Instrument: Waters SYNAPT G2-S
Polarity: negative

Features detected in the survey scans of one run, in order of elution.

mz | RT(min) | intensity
545.063 | 1.92 | 1.2e3
321.065 | 1.92 | 1.1e3
421.046 | 1.92 | 1.0e3
347.045 | 1.92 | 6.0e2
471.065 | 1.92 | 4.8e2
275.023 | 1.93 | 4.4e3
206.047 | 1.93 | 3.8e3
284.125 | 1.93 | 2.4e3
285.145 | 1.93 | 1.7e3
373.116 | 1.93 | 1.4e3
388.034 | 1.93 | 7.3e2
162.056 | 1.95 | 4.3e3
281.082 | 1.95 | 1.0e3
264.091 | 1.97 | 3.5e3
249.007 | 1.97 | 3.0e3
234.078 | 1.97 | 1.9e3
442.974 | 1.97 | 1.8e3
176.986 | 1.97 | 1.8e3
309.011 | 1.97 | 1.7e3
189.251 | 1.97 | 5.3e2
399.094 | 1.99 | 4.9e3
509.040 | 1.99 | 4.9e3
193.035 | 1.99 | 2.7e3
333.119 | 1.99 | 1.3e3
417.103 | 1.99 | 1.2e3
289.039 | 1.99 | 1.1e3
302.070 | 1.99 | 8.9e2
316.152 | 1.99 | 8.1e2
315.018 | 1.99 | 7.3e2
283.130 | 1.99 | 4.3e2
403.163 | 1.99 | 3.6e2
215.997 | 2.00 | 4.5e3
335.135 | 2.00 | 4.2e3
244.976 | 2.00 | 3.7e3
300.019 | 2.00 | 3.4e3
149.026 | 2.00 | 2.5e3
197.045 | 2.00 | 2.4e3
429.104 | 2.00 | 2.0e3
277.003 | 2.00 | 1.7e3
543.047 | 2.00 | 1.5e3
419.192 | 2.00 | 1.4e3
128.035 | 2.00 | 1.4e3
136.040 | 2.00 | 1.1e3
322.096 | 2.00 | 1.1e3
276.091 | 2.00 | 1.1e3
392.139 | 2.00 | 8.0e2
351.034 | 2.00 | 5.9e2
289.166 | 2.00 | 4.8e2
603.106 | 2.00 | 4.5e2
355.067 | 2.02 | 5.0e3
200.986 | 2.02 | 2.7e3
249.098 | 2.02 | 2.6e3
417.177 | 2.02 | 2.6e3
191.019 | 2.02 | 2.5e3
234.974 | 2.02 | 2.3e3
121.029 | 2.02 | 1.8e3
355.104 | 2.02 | 1.7e3
274.988 | 2.02 | 1.5e3
174.056 | 2.02 | 1.3e3
288.091 | 2.02 | 1.2e3
209.030 | 2.02 | 1.1e3
301.129 | 2.02 | 9.2e2
348.113 | 2.02 | 8.5e2
161.024 | 2.02 | 8.1e2
263.059 | 2.02 | 7.5e2
715.233 | 2.02 | 6.0e2
612.068 | 2.02 | 4.8e2
319.049 | 2.02 | 3.3e2
222.077 | 2.05 | 3.2e3
329.088 | 2.05 | 2.6e3
199.007 | 2.05 | 2.3e3
252.088 | 2.05 | 1.9e3
338.128 | 2.05 | 1.4e3
431.157 | 2.05 | 1.3e3
529.067 | 2.05 | 7.7e2
336.113 | 2.05 | 7.5e2
445.078 | 2.05 | 5.7e2
229.018 | 2.07 | 4.3e3
133.029 | 2.07 | 3.6e3
149.060 | 2.07 | 3.6e3
457.183 | 2.07 | 2.5e3
365.147 | 2.07 | 2.3e3
190.054 | 2.07 | 2.2e3
289.002 | 2.07 | 1.7e3
209.046 | 2.07 | 1.1e3
157.014 | 2.07 | 4.5e2
320.118 | 2.07 | 4.3e2
195.066 | 2.08 | 2.9e3
191.035 | 2.08 | 2.9e3
511.058 | 2.08 | 2.9e3
125.024 | 2.08 | 2.3e3
356.099 | 2.08 | 2.1e3
623.127 | 2.08 | 2.0e3
253.072 | 2.08 | 1.9e3
269.045 | 2.08 | 1.8e3
256.976 | 2.08 | 1.8e3
338.093 | 2.08 | 1.6e3
290.070 | 2.08 | 1.6e3
325.094 | 2.08 | 1.2e3
345.115 | 2.08 | 7.1e2
